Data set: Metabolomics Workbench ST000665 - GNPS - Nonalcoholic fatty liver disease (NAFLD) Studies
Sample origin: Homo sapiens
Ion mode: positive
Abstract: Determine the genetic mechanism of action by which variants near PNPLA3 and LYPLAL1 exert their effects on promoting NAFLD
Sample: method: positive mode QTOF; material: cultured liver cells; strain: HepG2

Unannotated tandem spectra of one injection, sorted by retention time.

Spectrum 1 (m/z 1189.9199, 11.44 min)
mz <- c(116.968, 195.036, 953.852, 995.856, 1189.931)
intensity <- c(305, 6235, 279, 137, 9999)

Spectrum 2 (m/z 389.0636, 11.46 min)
mz <- c(116.969, 134.979, 152.990, 195.037, 371.055, 389.065)
intensity <- c(3117, 465, 203, 9999, 2031, 709)

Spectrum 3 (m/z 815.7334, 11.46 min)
mz <- c(59.064, 125.004, 184.074, 185.077, 195.037, 369.354, 371.348, 614.621, 621.707, 622.054, 630.545, 630.570, 757.556)
intensity <- c(1583, 215, 9999, 976, 455, 492, 370, 254, 319, 256, 611, 547, 423)

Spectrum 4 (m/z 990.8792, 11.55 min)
mz <- c(577.519, 578.523, 579.526, 603.535, 604.537, 605.543, 606.553, 607.556, 632.567, 633.572, 634.585, 635.587, 660.601, 661.606, 662.615, 663.619, 687.626, 688.631, 689.639, 690.646, 691.648, 715.659, 716.662, 717.666, 718.677, 719.680, 973.906, 987.750)
intensity <- c(1927, 4361, 3496, 1390, 3702, 3823, 2655, 2239, 404, 516, 472, 402, 349, 646, 1112, 1258, 574, 2209, 5242, 9225, 9999, 868, 3621, 4803, 302, 398, 1499, 572)

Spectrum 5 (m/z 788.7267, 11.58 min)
mz <- c(147.117, 161.134, 175.148, 184.074, 287.273, 301.291, 313.289, 369.352, 381.350, 383.367, 729.649, 771.706, 788.725)
intensity <- c(253, 228, 286, 7327, 513, 1677, 582, 7831, 333, 9999, 285, 1607, 6989)

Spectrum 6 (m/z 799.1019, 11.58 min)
mz <- c(217.018, 393.031, 411.047, 587.059, 605.077, 799.103)
intensity <- c(5107, 310, 9999, 393, 2412, 1449)

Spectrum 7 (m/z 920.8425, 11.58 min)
mz <- c(367.335, 369.351, 619.585, 620.605, 621.559, 623.574, 647.576, 647.617, 648.636, 649.590, 903.812, 920.845)
intensity <- c(352, 641, 273, 393, 9999, 1422, 507, 232, 281, 3618, 209, 8100)

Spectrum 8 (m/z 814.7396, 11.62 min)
mz <- c(184.072, 369.352, 383.369, 620.705)
intensity <- c(581, 229, 627, 9999)

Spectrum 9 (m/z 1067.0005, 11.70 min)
mz <- c(299.274, 317.285, 339.290, 451.413, 655.565, 657.580, 659.596, 683.596, 685.611, 687.628, 711.629, 713.641, 715.658, 739.658, 741.674, 765.672, 767.689, 769.705, 793.705, 981.879, 1031.935, 1049.943, 1063.543)
intensity <- c(412, 820, 365, 347, 7409, 1426, 440, 2949, 732, 2760, 704, 1705, 9999, 1091, 885, 430, 8944, 385, 321, 652, 1500, 8113, 583)

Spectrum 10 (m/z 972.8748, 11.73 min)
mz <- c(367.335, 369.352, 621.567, 623.573, 649.593, 673.592, 955.884, 972.876)
intensity <- c(204, 332, 228, 377, 2246, 9999, 266, 9809)

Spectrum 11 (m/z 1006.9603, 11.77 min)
mz <- c(577.512, 591.529, 592.532, 593.537, 604.539, 605.542, 606.542, 607.547, 619.558, 620.562, 621.563, 677.644, 678.633, 691.646, 692.651, 693.654, 703.657, 704.662, 705.664, 706.669, 707.672, 718.671, 719.677, 720.684, 721.688, 812.619, 989.931, 1006.951)
intensity <- c(94, 125, 106, 81, 231, 495, 543, 255, 90, 90, 79, 178, 79, 63, 120, 92, 188, 378, 910, 1367, 1017, 74, 119, 134, 86, 211, 89, 9999)

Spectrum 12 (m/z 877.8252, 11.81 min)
mz <- c(575.506, 576.509, 577.518, 578.522, 603.533, 604.537, 605.548, 606.551, 860.773)
intensity <- c(255, 451, 5430, 9999, 2420, 5199, 354, 585, 468)

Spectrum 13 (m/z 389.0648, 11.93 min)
mz <- c(116.969, 134.979, 152.989, 195.037, 371.057, 389.067)
intensity <- c(2959, 438, 205, 9999, 1892, 594)

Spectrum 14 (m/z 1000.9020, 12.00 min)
mz <- c(369.352, 621.560, 623.576, 649.592, 673.591, 675.605, 677.625, 701.624, 983.912, 1000.907)
intensity <- c(232, 483, 785, 2142, 509, 218, 378, 6508, 284, 9999)

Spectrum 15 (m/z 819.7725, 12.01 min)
mz <- c(59.062, 184.074, 185.075, 205.197, 369.353, 520.452, 548.448, 548.476, 550.496, 574.489, 576.504, 634.558, 648.723, 649.739, 760.583, 760.694, 761.586, 810.984, 819.764)
intensity <- c(2312, 1584, 405, 197, 5385, 313, 322, 1930, 322, 219, 220, 461, 1049, 3017, 757, 1389, 9350, 912, 9999)

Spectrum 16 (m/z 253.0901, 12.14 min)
mz <- c(59.063, 88.938, 114.953, 116.969, 134.980, 152.989, 193.004, 195.036, 253.091)
intensity <- c(4853, 276, 302, 8139, 597, 236, 350, 9999, 1053)

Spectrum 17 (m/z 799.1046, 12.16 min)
mz <- c(217.019, 393.039, 411.048, 587.066, 605.074, 799.104)
intensity <- c(6010, 274, 9999, 398, 3139, 1510)

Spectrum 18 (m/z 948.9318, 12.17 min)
mz <- c(369.356, 577.517, 603.535, 605.550, 621.619, 647.635, 649.649, 675.666, 677.681, 931.907, 948.925)
intensity <- c(279, 1570, 256, 758, 743, 1691, 8110, 9999, 283, 1417, 8471)

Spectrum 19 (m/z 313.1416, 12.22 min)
mz <- c(57.074, 59.063, 65.040, 91.055, 105.026, 121.032, 147.117, 149.025, 158.094, 183.075, 187.033, 205.091, 226.985, 240.134, 255.096, 266.081, 269.035, 284.103, 295.087, 295.225, 296.188, 313.144)
intensity <- c(395, 469, 597, 9999, 223, 719, 211, 9755, 219, 471, 834, 3350, 1969, 405, 417, 284, 276, 1174, 1571, 449, 450, 231)

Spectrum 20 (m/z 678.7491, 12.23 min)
mz <- c(338.374, 356.389, 369.353, 678.749)
intensity <- c(464, 9999, 202, 4753)

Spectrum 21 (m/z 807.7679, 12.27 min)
mz <- c(59.063, 184.075, 369.333, 369.359, 370.352, 371.367, 397.372, 397.389, 398.386, 507.445, 536.481, 623.505, 624.495, 624.529, 747.508, 747.825, 748.511, 807.770)
intensity <- c(1712, 581, 69, 137, 687, 413, 356, 107, 941, 161, 1034, 356, 1115, 268, 488, 781, 977, 9999)

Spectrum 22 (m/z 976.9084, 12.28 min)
mz <- c(367.336, 369.352, 621.560, 623.580, 649.593, 651.607, 675.608, 677.623, 976.907)
intensity <- c(249, 377, 1489, 763, 9223, 956, 489, 4570, 9999)

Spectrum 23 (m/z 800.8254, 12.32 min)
mz <- c(184.073, 217.021, 218.022, 264.268, 369.353, 411.052, 412.054, 413.049, 474.502, 476.492, 502.536, 504.548, 530.568, 532.546, 560.566, 564.645, 588.615, 800.820)
intensity <- c(410, 160, 242, 599, 231, 279, 193, 208, 204, 136, 6293, 303, 408, 6659, 176, 160, 290, 9999)

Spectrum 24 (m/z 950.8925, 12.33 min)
mz <- c(367.338, 369.353, 565.519, 595.545, 621.558, 623.576, 649.591, 651.608, 677.628, 933.864, 950.887)
intensity <- c(425, 633, 188, 155, 400, 2082, 7382, 6718, 426, 245, 9999)

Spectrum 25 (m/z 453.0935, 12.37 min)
mz <- c(217.019, 259.064, 453.094)
intensity <- c(2925, 9999, 2420)

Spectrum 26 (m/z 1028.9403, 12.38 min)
mz <- c(195.036, 367.332, 369.351, 621.558, 623.577, 647.574, 649.591, 651.606, 673.591, 675.600, 677.625, 701.624, 705.651, 728.691, 729.655, 1011.912, 1025.621, 1028.937)
intensity <- c(355, 156, 172, 408, 1399, 391, 4860, 379, 370, 121, 345, 1798, 191, 136, 779, 143, 115, 9999)

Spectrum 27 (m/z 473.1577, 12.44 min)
mz <- c(116.968, 134.977, 195.036, 237.083, 279.093, 473.162)
intensity <- c(1615, 269, 8261, 9999, 1256, 1677)

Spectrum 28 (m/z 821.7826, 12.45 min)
mz <- c(59.062, 184.074, 237.219, 393.047, 409.391, 410.379, 496.436, 521.459, 522.460, 524.470, 547.479, 548.475, 549.486, 549.518, 550.493, 551.500, 552.494, 552.516, 575.503, 576.504, 578.522, 604.532, 680.557, 761.860, 762.605, 763.604, 804.718, 821.774)
intensity <- c(1622, 67, 54, 60, 54, 51, 58, 475, 751, 53, 207, 606, 473, 70, 1271, 83, 82, 75, 395, 435, 143, 184, 68, 52, 72, 265, 54, 9999)

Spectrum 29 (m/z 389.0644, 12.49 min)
mz <- c(116.968, 134.979, 195.036, 371.056, 389.066)
intensity <- c(2961, 456, 9999, 1938, 591)

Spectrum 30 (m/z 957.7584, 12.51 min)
mz <- c(116.968, 195.037, 369.352, 603.526, 603.544, 604.546, 605.548, 606.547, 629.551, 629.563, 630.542, 631.574, 632.571, 656.566, 657.584, 658.589, 762.594, 763.589, 763.628, 837.682, 837.725, 897.605, 897.644, 897.719, 922.835, 940.835, 940.860, 957.751)
intensity <- c(643, 9999, 737, 1015, 438, 731, 439, 504, 580, 348, 589, 448, 1446, 483, 1999, 3595, 547, 1662, 731, 612, 440, 594, 505, 1277, 703, 1216, 405, 2362)

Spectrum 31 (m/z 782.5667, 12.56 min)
mz <- c(161.133, 184.073, 369.351, 370.355, 371.359, 577.519, 599.498, 723.493, 765.740, 782.565)
intensity <- c(135, 357, 3452, 6406, 2925, 289, 785, 1074, 161, 9999)

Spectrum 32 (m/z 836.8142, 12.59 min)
mz <- c(100.113, 184.073, 265.254, 313.273, 369.352, 535.473, 536.481, 537.489, 549.487, 550.480, 551.500, 563.504, 564.504, 565.520, 571.480, 577.520, 578.522, 591.537, 605.560, 651.527, 653.591, 754.545, 776.883, 777.545, 777.596, 819.747)
intensity <- c(2111, 661, 260, 365, 574, 893, 370, 8316, 3381, 327, 1866, 9999, 772, 3794, 382, 6755, 342, 2208, 250, 415, 460, 1100, 477, 1666, 1416, 299)

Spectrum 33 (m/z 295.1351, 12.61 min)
mz <- c(116.969, 134.979, 152.989, 195.037, 196.040, 237.084, 295.139)
intensity <- c(5878, 628, 280, 9999, 421, 9657, 400)

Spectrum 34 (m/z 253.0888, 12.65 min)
mz <- c(59.063, 88.937, 114.952, 116.969, 134.979, 152.988, 193.004, 195.037, 253.090)
intensity <- c(4423, 281, 299, 8295, 692, 293, 237, 9999, 885)

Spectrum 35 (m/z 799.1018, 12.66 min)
mz <- c(217.019, 393.036, 411.048, 587.063, 605.076, 799.104)
intensity <- c(6093, 406, 9999, 373, 3059, 1643)

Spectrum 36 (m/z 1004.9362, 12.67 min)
mz <- c(367.337, 621.563, 623.576, 649.592, 651.606, 677.620, 705.652, 733.689, 810.608, 1004.938)
intensity <- c(262, 2335, 2130, 8837, 301, 962, 1803, 478, 269, 9999)

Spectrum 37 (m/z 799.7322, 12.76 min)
mz <- c(184.073, 217.018, 218.022, 411.046, 412.051, 431.384, 605.072, 606.079, 799.726)
intensity <- c(145, 1153, 196, 1518, 601, 129, 318, 259, 9999)

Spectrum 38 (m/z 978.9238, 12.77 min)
mz <- c(201.164, 367.335, 369.352, 593.543, 595.544, 621.562, 623.577, 649.591, 651.609, 677.622, 679.568, 679.640, 705.656, 784.579, 893.770, 961.911, 978.919)
intensity <- c(102, 377, 472, 144, 720, 641, 4191, 4279, 2342, 1031, 86, 1218, 167, 325, 86, 224, 9999)

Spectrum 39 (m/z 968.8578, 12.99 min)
mz <- c(59.061, 184.075, 370.354, 479.409, 551.502, 603.536, 617.561, 631.550, 631.590, 645.581, 652.601, 655.582, 669.589, 732.847, 774.600, 825.667, 867.706, 883.548, 883.763, 908.573, 908.729, 908.768, 908.826, 910.748, 910.805, 926.760, 951.849, 968.859)
intensity <- c(146, 113, 107, 61, 102, 171, 59, 179, 120, 81, 61, 102, 277, 107, 585, 80, 140, 94, 1179, 167, 323, 137, 72, 60, 120, 72, 257, 9999)

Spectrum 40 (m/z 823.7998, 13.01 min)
mz <- c(59.062, 184.071, 521.441, 522.467, 523.470, 524.474, 549.488, 550.490, 551.505, 552.507, 577.519, 578.520, 606.546, 640.530, 640.592, 745.536, 763.556, 764.574, 764.605, 765.607, 806.711, 821.171)
intensity <- c(2505, 226, 230, 327, 2700, 4859, 4656, 9999, 1982, 4030, 2894, 6184, 295, 235, 392, 211, 203, 268, 385, 236, 264, 222)

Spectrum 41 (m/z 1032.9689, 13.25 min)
mz <- c(621.560, 623.576, 649.591, 651.606, 677.623, 733.685, 1032.966)
intensity <- c(1048, 751, 9999, 374, 252, 740, 8193)

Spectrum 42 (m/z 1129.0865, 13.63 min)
mz <- c(687.628, 689.642, 715.661, 717.676, 743.694, 745.707, 801.771, 829.802, 934.788, 1112.063, 1129.083)
intensity <- c(143, 152, 1789, 1787, 206, 230, 120, 1599, 165, 105, 9999)

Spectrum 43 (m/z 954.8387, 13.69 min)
mz <- c(184.073, 299.275, 339.290, 577.516, 603.533, 605.542, 627.539, 629.546, 631.562, 655.562, 657.590, 681.584, 760.587, 869.560, 869.754, 937.820, 954.848)
intensity <- c(141, 51, 78, 157, 784, 64, 57, 204, 372, 1426, 50, 68, 1715, 96, 96, 713, 9999)

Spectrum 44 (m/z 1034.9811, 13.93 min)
mz <- c(367.339, 369.352, 621.562, 623.577, 649.592, 651.608, 677.621, 733.686, 735.701, 761.718, 1017.954, 1034.984)
intensity <- c(289, 368, 472, 4360, 6230, 2375, 158, 156, 1413, 137, 259, 9999)

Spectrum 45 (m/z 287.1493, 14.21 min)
mz <- c(59.063, 104.994, 106.966, 107.966, 113.060, 116.969, 128.955, 139.002, 146.912, 150.953, 152.953, 166.965, 182.970, 182.997, 193.006, 194.999, 203.138, 204.962, 226.970, 227.042, 228.917, 252.208, 269.022, 269.187, 269.940, 270.214, 270.251, 270.279)
intensity <- c(2715, 2236, 1504, 972, 5857, 9999, 1003, 919, 3149, 2425, 3020, 3423, 1125, 1546, 3320, 3193, 889, 893, 1409, 3524, 1415, 1980, 1193, 1875, 1707, 2563, 1879, 4100)

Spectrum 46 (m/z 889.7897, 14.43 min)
mz <- c(59.062, 577.529, 589.517, 590.523, 591.538, 592.538, 602.508, 603.534, 604.536, 616.537, 618.555, 782.553, 804.545, 829.497, 872.783, 886.910, 889.799)
intensity <- c(496, 58, 500, 1025, 76, 72, 64, 251, 561, 69, 120, 73, 93, 60, 107, 82, 9999)

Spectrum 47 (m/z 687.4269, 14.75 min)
mz <- c(89.061, 133.085, 177.113, 195.031, 217.018, 221.139, 239.001, 253.082, 265.163, 265.179, 309.187, 344.011, 353.217, 355.073, 356.070, 393.035, 397.245, 431.083, 432.088, 433.025, 609.054, 627.063, 627.228, 627.269, 670.381, 678.920, 679.427, 687.435)
intensity <- c(222, 511, 334, 74, 283, 246, 899, 119, 78, 87, 94, 178, 100, 80, 101, 412, 85, 266, 200, 877, 658, 428, 214, 80, 221, 1306, 83, 9999)

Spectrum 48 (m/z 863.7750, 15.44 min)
mz <- c(59.063, 184.078, 217.019, 550.487, 562.498, 563.502, 564.509, 575.501, 576.511, 577.519, 578.526, 589.504, 590.524, 591.536, 592.523, 592.546, 603.531, 603.552, 604.536, 669.549, 680.596, 781.558, 803.434, 803.474, 846.702)
intensity <- c(1637, 557, 983, 723, 487, 5545, 9999, 1293, 1355, 1233, 3334, 1558, 2432, 1248, 874, 1312, 1261, 631, 2462, 398, 536, 1076, 582, 728, 598)

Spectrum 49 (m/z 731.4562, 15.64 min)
mz <- c(89.061, 133.086, 177.111, 184.073, 195.037, 217.017, 221.142, 239.000, 259.067, 265.164, 301.080, 343.228, 393.037, 393.047, 433.023, 448.996, 453.087, 495.144, 537.215, 537.253, 537.396, 537.423, 590.527, 609.049, 627.055, 627.174, 722.948, 731.460)
intensity <- c(197, 437, 398, 947, 209, 279, 89, 1387, 802, 97, 138, 222, 217, 79, 1327, 84, 85, 310, 185, 139, 809, 139, 194, 861, 1323, 150, 1018, 9999)

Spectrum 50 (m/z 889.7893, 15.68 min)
mz <- c(59.063, 356.390, 357.389, 575.513, 589.517, 590.528, 603.535, 604.534, 616.530, 782.562, 804.531, 804.557, 829.844, 872.786, 889.799)
intensity <- c(500, 260, 53, 60, 425, 1025, 161, 599, 78, 122, 53, 142, 54, 55, 9999)

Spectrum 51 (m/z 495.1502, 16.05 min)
mz <- c(217.019, 239.002, 259.065, 301.075, 301.142, 374.941, 374.998, 413.266, 434.892, 434.966, 435.016, 435.044)
intensity <- c(1444, 584, 9999, 1036, 571, 660, 377, 965, 203, 267, 241, 254)
